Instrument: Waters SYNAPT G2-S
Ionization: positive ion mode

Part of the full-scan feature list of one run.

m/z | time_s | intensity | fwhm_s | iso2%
297.166 | 248 | 8.7e2 | 32 | -
138.054 | 248 | 7.7e2 | 17 | -
301.076 | 248 | 7.4e2 | 25 | -
171.149 | 253 | 8.8e2 | 40 | -
173.056 | 256 | 1.4e3 | 12 | -
177.090 | 261 | 1.3e3 | 44 | -
144.070 | 265 | 1.4e3 | 15 | -
409.056 | 265 | 1.1e3 | 15 | -
137.030 | 265 | 9.5e2 | 15 | -
141.952 | 265 | 9.2e2 | 15 | -
397.059 | 265 | 8.7e2 | 15 | -
339.103 | 265 | 5.0e2 | 28 | -
117.045 | 265 | 3.8e2 | 24 | -
119.060 | 268 | 1.4e3 | 24 | -
198.978 | 268 | 1.2e3 | 15 | -
371.089 | 268 | 7.5e2 | 20 | -
217.058 | 268 | 4.3e2 | 20 | -
413.174 | 273 | 1.2e3 | 24 | -
163.075 | 273 | 1.1e3 | 61 | -
133.072 | 273 | 1.0e3 | 15 | -
219.089 | 273 | 9.2e2 | 17 | -
170.059 | 273 | 6.9e2 | 29 | -
305.069 | 273 | 6.8e2 | 37 | -
166.048 | 273 | 6.3e2 | 24 | -
171.113 | 273 | 6.1e2 | 32 | -
299.095 | 273 | 5.8e2 | 28 | -
297.102 | 277 | 1.2e3 | 25 | -
148.991 | 277 | 3.4e2 | 24 | -
130.939 | 281 | 7.0e2 | 24 | -
125.960 | 281 | 6.4e2 | 20 | -
100.935 | 281 | 5.7e2 | 24 | -
265.105 | 290 | 5.8e2 | 45 | -
177.055 | 293 | 1.1e3 | 28 | -
245.116 | 293 | 8.6e2 | 23 | -
173.079 | 293 | 8.3e2 | 52 | -
130.966 | 293 | 6.7e2 | 52 | -
114.971 | 293 | 6.2e2 | 52 | -
299.160 | 293 | 5.8e2 | 52 | -
209.927 | 293 | 4.9e2 | 23 | -
371.167 | 293 | 4.7e2 | 15 | -
427.198 | 293 | 3.3e2 | 28 | -
427.190 | 293 | 2.5e2 | 52 | -
301.058 | 297 | 1.2e3 | 28 | -
173.097 | 297 | 8.8e2 | 28 | -
409.181 | 297 | 7.8e2 | 25 | -
301.075 | 297 | 6.6e2 | 57 | -
199.181 | 297 | 3.8e2 | 48 | -
138.090 | 297 | 3.4e2 | 32 | -
129.069 | 297 | 3.4e2 | 32 | -
349.035 | 297 | 3.0e2 | 28 | -
203.142 | 297 | 3.0e2 | 28 | -
159.020 | 297 | 2.0e2 | 35 | -
316.211 | 301 | 1.2e3 | 28 | -
121.101 | 301 | 1.2e3 | 20 | -
306.188 | 301 | 1.1e3 | 17 | -
145.101 | 301 | 9.1e2 | 52 | -
163.112 | 301 | 8.7e2 | 17 | -
118.065 | 301 | 7.4e2 | 20 | -
181.072 | 301 | 7.4e2 | 28 | -
199.020 | 301 | 6.8e2 | 35 | -
201.955 | 301 | 6.1e2 | 52 | -
237.221 | 301 | 5.3e2 | 52 | -
223.063 | 301 | 4.8e2 | 15 | -
269.100 | 301 | 4.6e2 | 20 | -
435.200 | 301 | 4.2e2 | 40 | -
126.091 | 301 | 4.2e2 | 48 | -
187.127 | 301 | 4.0e2 | 48 | -
278.102 | 301 | 3.9e2 | 20 | -
249.147 | 301 | 3.6e2 | 28 | -
411.233 | 301 | 2.8e2 | 25 | -
149.023 | 305 | 1.4e3 | 21 | -
114.066 | 305 | 1.4e3 | 52 | -
170.096 | 305 | 8.3e2 | 52 | -
141.983 | 305 | 7.9e2 | 52 | -
181.086 | 305 | 7.5e2 | 35 | -
195.087 | 305 | 6.6e2 | 45 | -
105.033 | 305 | 3.0e2 | 28 | -
135.992 | 305 | 2.5e2 | 45 | -
217.158 | 310 | 1.1e3 | 21 | -
142.966 | 310 | 1.0e3 | 52 | -
268.910 | 310 | 9.3e2 | 45 | -
173.983 | 310 | 9.2e2 | 52 | -
413.265 | 310 | 7.6e2 | 52 | -
151.922 | 310 | 7.4e2 | 52 | -
131.950 | 310 | 7.1e2 | 52 | -
116.951 | 310 | 7.0e2 | 57 | -
208.943 | 310 | 6.7e2 | 52 | -
177.967 | 310 | 4.7e2 | 33 | -
223.131 | 310 | 3.5e2 | 43 | -
202.962 | 310 | 3.3e2 | 20 | -
191.941 | 313 | 9.3e2 | 65 | -
279.156 | 313 | 9.1e2 | 49 | -
399.162 | 313 | 8.1e2 | 32 | -
181.933 | 313 | 7.8e2 | 52 | -
140.068 | 313 | 5.2e2 | 48 | -
218.928 | 313 | 5.2e2 | 52 | -
131.962 | 313 | 4.2e2 | 48 | -
280.096 | 313 | 2.8e2 | 48 | -
269.908 | 313 | 2.2e2 | 23 | -
370.221 | 318 | 1.4e3 | 15 | -
133.065 | 318 | 1.1e3 | 20 | -
101.940 | 318 | 5.2e2 | 52 | -
175.112 | 318 | 5.0e2 | 44 | -
179.069 | 318 | 5.0e2 | 37 | -
149.060 | 318 | 4.8e2 | 28 | -
233.077 | 318 | 4.2e2 | 32 | -
141.067 | 318 | 4.0e2 | 33 | -
136.931 | 318 | 3.9e2 | 52 | -
337.160 | 318 | 3.8e2 | 32 | -
501.102 | 321 | 1.2e3 | 17 | -
288.214 | 321 | 1.1e3 | 20 | -
105.070 | 321 | 8.2e2 | 40 | -
189.090 | 321 | 7.8e2 | 17 | -
299.091 | 321 | 7.6e2 | 28 | -
314.055 | 321 | 7.2e2 | 25 | -
219.137 | 321 | 6.2e2 | 45 | -
153.022 | 321 | 6.0e2 | 28 | -
289.143 | 321 | 5.8e2 | 20 | -
147.080 | 321 | 4.4e2 | 48 | -
210.034 | 321 | 3.9e2 | 32 | -
187.112 | 321 | 3.1e2 | 43 | -
339.177 | 321 | 2.9e2 | 41 | -
163.075 | 325 | 1.2e3 | 20 | -
148.113 | 325 | 9.4e2 | 37 | -
166.086 | 325 | 8.0e2 | 37 | -
341.121 | 325 | 7.9e2 | 25 | -
141.958 | 325 | 7.8e2 | 60 | -
117.935 | 325 | 6.6e2 | 68 | -
167.917 | 325 | 6.4e2 | 48 | -
230.144 | 325 | 5.9e2 | 32 | -
135.080 | 325 | 5.5e2 | 52 | -
124.956 | 325 | 4.7e2 | 52 | -
116.975 | 325 | 4.4e2 | 52 | -
257.031 | 325 | 4.2e2 | 33 | -
108.081 | 325 | 3.6e2 | 20 | -
226.965 | 325 | 3.3e2 | 43 | -
415.159 | 325 | 3.2e2 | 32 | -
193.132 | 325 | 3.0e2 | 15 | -
245.078 | 330 | 1.4e3 | 52 | -
221.153 | 330 | 1.2e3 | 20 | -
291.119 | 330 | 1.0e3 | 20 | -
269.135 | 330 | 1.0e3 | 28 | -
451.192 | 330 | 8.3e2 | 28 | -
192.948 | 330 | 7.8e2 | 52 | -
125.986 | 330 | 7.7e2 | 52 | -
179.916 | 330 | 2.9e2 | 52 | -
250.900 | 330 | 2.7e2 | 33 | -
282.222 | 330 | 2.5e2 | 28 | -
143.086 | 330 | 2.4e2 | 45 | -
138.959 | 330 | 2.3e2 | 28 | -
115.965 | 333 | 1.3e3 | 52 | -
249.110 | 333 | 1.2e3 | 32 | -
233.152 | 333 | 1.0e3 | 17 | -
173.133 | 333 | 8.0e2 | 24 | -
168.102 | 333 | 7.9e2 | 33 | -
145.064 | 333 | 7.2e2 | 17 | -
158.962 | 333 | 7.1e2 | 52 | -
298.201 | 333 | 6.5e2 | 17 | -
203.143 | 333 | 5.9e2 | 28 | -
147.117 | 333 | 4.9e2 | 52 | -
175.148 | 333 | 4.0e2 | 45 | -
145.978 | 333 | 2.8e2 | 25 | -
277.142 | 338 | 1.1e3 | 20 | -
167.071 | 338 | 9.4e2 | 24 | -
425.177 | 338 | 8.4e2 | 20 | -
295.165 | 338 | 7.0e2 | 24 | -
226.148 | 338 | 6.4e2 | 28 | -
161.133 | 338 | 5.6e2 | 48 | -
109.101 | 338 | 5.1e2 | 28 | -
195.091 | 338 | 3.7e2 | 28 | -
157.101 | 338 | 3.4e2 | 37 | -
251.126 | 342 | 1.1e3 | 29 | -
413.176 | 346 | 7.1e2 | 20 | -
301.017 | 350 | 1.1e3 | 20 | -
409.058 | 353 | 1.3e3 | 36 | -
171.081 | 353 | 7.6e2 | 36 | -
295.071 | 367 | 7.1e2 | 36 | -
159.893 | 370 | 1.4e3 | 16 | -
161.068 | 370 | 1.2e3 | 16 | -
187.038 | 370 | 1.2e3 | 16 | -
191.030 | 370 | 1.1e3 | 16 | -
173.028 | 370 | 8.5e2 | 24 | -
126.921 | 370 | 7.2e2 | 16 | -
149.073 | 375 | 1.4e3 | 16 | -
141.014 | 375 | 1.4e3 | 16 | -
332.930 | 375 | 1.3e3 | 16 | -
157.038 | 375 | 1.3e3 | 16 | -
323.055 | 375 | 1.2e3 | 16 | -
115.918 | 375 | 1.1e3 | 16 | -
435.026 | 375 | 9.9e2 | 16 | -
175.078 | 375 | 9.4e2 | 16 | -
291.042 | 375 | 8.1e2 | 16 | -
183.044 | 375 | 7.1e2 | 16 | -
181.032 | 375 | 7.1e2 | 36 | -
367.061 | 375 | 5.1e2 | 36 | -
309.044 | 379 | 1.4e3 | 16 | -
278.983 | 379 | 1.4e3 | 16 | -
244.981 | 379 | 1.2e3 | 16 | -
231.046 | 379 | 1.2e3 | 16 | -
148.053 | 379 | 1.1e3 | 16 | -
170.028 | 379 | 1.0e3 | 16 | -
379.022 | 379 | 6.8e2 | 16 | -
251.064 | 379 | 6.4e2 | 16 | -
141.927 | 383 | 8.1e2 | 21 | -
147.117 | 408 | 1.4e3 | 24 | -
393.222 | 408 | 1.3e3 | 20 | -
177.127 | 408 | 1.1e3 | 20 | -
263.162 | 408 | 1.0e3 | 29 | -
275.161 | 408 | 9.1e2 | 29 | -
205.158 | 408 | 8.5e2 | 32 | -
261.184 | 408 | 8.0e2 | 24 | -
193.123 | 408 | 6.3e2 | 32 | -
126.971 | 408 | 5.9e2 | 36 | -
409.220 | 411 | 1.4e3 | 20 | -
309.167 | 411 | 1.4e3 | 16 | -
323.182 | 411 | 1.3e3 | 24 | -
363.177 | 411 | 1.1e3 | 20 | -
395.239 | 411 | 1.1e3 | 20 | -
301.216 | 411 | 9.2e2 | 37 | -
375.212 | 411 | 8.8e2 | 24 | -
233.153 | 411 | 8.5e2 | 29 | -
175.148 | 411 | 8.4e2 | 36 | -
377.192 | 411 | 8.4e2 | 16 | -
257.225 | 411 | 8.0e2 | 29 | -
303.194 | 411 | 7.7e2 | 16 | -
191.143 | 411 | 7.2e2 | 20 | -
417.223 | 411 | 6.4e2 | 36 | -
359.183 | 411 | 6.2e2 | 20 | -
367.208 | 411 | 6.1e2 | 32 | -
245.115 | 411 | 5.5e2 | 20 | -
277.178 | 411 | 4.9e2 | 36 | -
291.194 | 411 | 4.7e2 | 36 | -
333.204 | 411 | 4.5e2 | 44 | -
303.231 | 411 | 4.3e2 | 32 | -
363.212 | 411 | 4.1e2 | 32 | -
347.183 | 416 | 1.2e3 | 29 | -
310.201 | 416 | 9.5e2 | 32 | -
319.151 | 416 | 9.4e2 | 20 | -
351.177 | 416 | 9.1e2 | 16 | -
217.158 | 416 | 9.1e2 | 24 | -
172.976 | 416 | 9.0e2 | 32 | -
361.199 | 416 | 6.6e2 | 32 | -
337.197 | 416 | 6.3e2 | 32 | -
117.070 | 416 | 6.1e2 | 32 | -
159.956 | 416 | 5.6e2 | 49 | -
331.189 | 416 | 4.6e2 | 32 | -
247.168 | 420 | 1.2e3 | 36 | -
487.248 | 420 | 1.0e3 | 20 | -
439.228 | 420 | 8.2e2 | 29 | -
435.233 | 420 | 5.1e2 | 24 | -
199.180 | 420 | 4.9e2 | 20 | -
227.125 | 420 | 3.3e2 | 29 | -
187.148 | 425 | 1.2e3 | 29 | -
537.264 | 425 | 8.3e2 | 20 | -
301.075 | 425 | 6.3e2 | 41 | -
468.267 | 425 | 6.3e2 | 25 | -
481.202 | 425 | 4.6e2 | 20 | -
250.177 | 428 | 1.1e3 | 12 | -
377.227 | 428 | 1.1e3 | 32 | -
273.186 | 428 | 4.9e2 | 20 | -
231.173 | 428 | 3.7e2 | 20 | -
141.069 | 433 | 1.4e3 | 32 | -
279.232 | 433 | 1.3e3 | 24 | -
185.132 | 433 | 1.1e3 | 40 | -
197.131 | 433 | 8.6e2 | 32 | -
319.226 | 433 | 8.5e2 | 33 | -
169.101 | 433 | 8.1e2 | 15 | -
241.194 | 433 | 7.9e2 | 37 | -
168.081 | 433 | 6.8e2 | 49 | -
339.178 | 433 | 4.6e2 | 37 | -
437.250 | 433 | 3.6e2 | 28 | -
209.189 | 437 | 8.9e2 | 20 | -
301.140 | 437 | 3.8e2 | 36 | -
153.066 | 437 | 3.7e2 | 56 | -
303.157 | 437 | 2.5e2 | 48 | -
240.232 | 440 | 8.9e2 | 12 | -
495.251 | 440 | 8.6e2 | 15 | -
271.188 | 440 | 8.0e2 | 16 | -
464.281 | 440 | 7.3e2 | 23 | -
187.126 | 440 | 6.8e2 | 92 | -
112.967 | 440 | 3.4e2 | 79 | -
365.228 | 440 | 3.0e2 | 20 | -
519.254 | 445 | 6.7e2 | 28 | -
517.239 | 445 | 6.2e2 | 20 | -
141.066 | 445 | 4.3e2 | 25 | -
144.982 | 445 | 3.2e2 | 40 | -
123.055 | 445 | 2.9e2 | 40 | -
407.204 | 445 | 2.1e2 | 36 | -
515.281 | 448 | 1.1e3 | 28 | -
507.254 | 448 | 1.0e3 | 16 | -
181.072 | 448 | 6.7e2 | 72 | -
141.959 | 448 | 2.9e2 | 28 | -
171.099 | 448 | 2.9e2 | 25 | -
293.174 | 448 | 2.3e2 | 44 | -
125.971 | 448 | 2.0e2 | 80 | -
279.093 | 453 | 1.3e3 | 140 | -
268.263 | 453 | 6.1e2 | 28 | -
201.166 | 453 | 4.2e2 | 28 | -
245.078 | 457 | 8.5e2 | 60 | -
194.118 | 457 | 7.0e2 | 53 | -
159.019 | 457 | 2.6e2 | 33 | -
350.253 | 461 | 1.1e3 | 33 | -
133.063 | 465 | 8.2e2 | 100 | -
116.973 | 465 | 3.1e2 | 69 | -
183.114 | 465 | 1.7e2 | 43 | -
122.060 | 465 | 1.7e2 | 28 | -
140.962 | 465 | 1.5e2 | 43 | -
171.149 | 468 | 8.8e2 | 119 | -
228.268 | 468 | 5.7e2 | 16 | -
133.975 | 468 | 2.0e2 | 52 | -
136.112 | 468 | 1.3e2 | 33 | -
117.959 | 473 | 6.4e2 | 124 | -
203.106 | 473 | 2.3e2 | 31 | -
119.957 | 473 | 1.6e2 | 56 | -
229.084 | 473 | 1.5e2 | 39 | -
124.965 | 476 | 1.1e3 | 115 | -
261.109 | 476 | 3.9e2 | 16 | -
165.991 | 476 | 3.8e2 | 83 | -
186.186 | 476 | 3.3e2 | 28 | -
134.071 | 476 | 2.7e2 | 31 | -
152.021 | 476 | 1.9e2 | 23 | -
300.165 | 476 | 1.7e2 | 36 | -
193.130 | 476 | 1.7e2 | 21 | -
149.083 | 476 | 1.6e2 | 39 | -
337.233 | 481 | 1.1e3 | 24 | -
174.128 | 481 | 3.8e2 | 79 | -
152.070 | 481 | 2.1e2 | 33 | -
220.112 | 481 | 1.9e2 | 16 | -
114.980 | 484 | 3.1e2 | 79 | -
273.166 | 484 | 2.4e2 | 36 | -
201.073 | 484 | 2.3e2 | 60 | -
167.987 | 484 | 1.7e2 | 36 | -
135.970 | 484 | 1.6e2 | 64 | -
285.205 | 489 | 2.9e2 | 20 | -
132.062 | 489 | 2.5e2 | 41 | -
236.168 | 489 | 2.3e2 | 39 | -
347.182 | 489 | 2.2e2 | 24 | -
185.115 | 489 | 1.7e2 | 28 | -
335.122 | 489 | 1.2e2 | 28 | -
249.182 | 493 | 3.9e2 | 39 | -
248.133 | 493 | 1.8e2 | 36 | -
227.127 | 493 | 1.7e2 | 32 | -
314.077 | 493 | 1.3e2 | 28 | -
100.510 | 496 | 6.8e2 | 80 | -
311.127 | 496 | 2.5e2 | 72 | -
142.990 | 496 | 2.5e2 | 47 | -
101.509 | 496 | 2.2e2 | 47 | -
145.954 | 496 | 1.9e2 | 100 | -
231.147 | 496 | 1.9e2 | 24 | -
247.120 | 496 | 1.2e2 | 28 | -
162.102 | 501 | 2.1e2 | 72 | -
184.890 | 504 | 4.2e2 | 36 | -
132.056 | 504 | 3.0e2 | 67 | -
429.236 | 504 | 2.2e2 | 44 | -
116.975 | 504 | 2.0e2 | 60 | -
235.169 | 509 | 1.0e3 | 23 | -
126.960 | 509 | 3.6e2 | 116 | -
237.184 | 509 | 2.6e2 | 71 | -
299.162 | 512 | 9.4e2 | 92 | -
257.135 | 512 | 3.1e2 | 75 | -
263.197 | 512 | 2.4e2 | 28 | -
247.168 | 512 | 2.0e2 | 31 | -
385.176 | 517 | 3.6e2 | 20 | -
405.173 | 517 | 2.1e2 | 67 | -
349.185 | 517 | 1.6e2 | 31 | -
279.155 | 517 | 1.4e2 | 47 | -
280.095 | 520 | 3.6e2 | 24 | -
236.165 | 520 | 1.8e2 | 31 | -
210.158 | 520 | 1.8e2 | 28 | -
537.311 | 524 | 7.7e2 | 12 | -
291.231 | 524 | 4.7e2 | 15 | -
313.085 | 524 | 2.5e2 | 52 | -
259.114 | 524 | 1.3e2 | 20 | -
149.024 | 528 | 7.6e2 | 24 | -
273.095 | 528 | 3.9e2 | 60 | -
174.090 | 528 | 3.7e2 | 36 | -
360.240 | 528 | 2.1e2 | 24 | -
138.981 | 528 | 1.7e2 | 83 | -
141.067 | 532 | 3.5e2 | 75 | -
235.171 | 532 | 2.7e2 | 28 | -
140.990 | 532 | 2.2e2 | 36 | -
100.075 | 532 | 1.2e2 | 83 | -
355.286 | 537 | 1.8e2 | 31 | -
101.964 | 537 | 1.4e2 | 24 | -
283.224 | 540 | 1.2e3 | 20 | -
228.232 | 540 | 1.1e3 | 23 | -
327.251 | 540 | 6.1e2 | 16 | -
301.073 | 540 | 4.7e2 | 95 | -
233.079 | 540 | 2.3e2 | 51 | -
271.155 | 540 | 2.2e2 | 33 | -
201.076 | 540 | 1.7e2 | 56 | -
350.265 | 545 | 4.0e2 | 20 | -
123.091 | 545 | 3.2e2 | 33 | -
133.076 | 545 | 1.8e2 | 33 | -
125.091 | 548 | 2.3e2 | 20 | -
164.119 | 548 | 1.7e2 | 84 | -
133.088 | 548 | 1.6e2 | 43 | -
136.048 | 552 | 3.7e2 | 100 | -
305.245 | 552 | 2.6e2 | 24 | -
315.179 | 552 | 1.9e2 | 56 | -
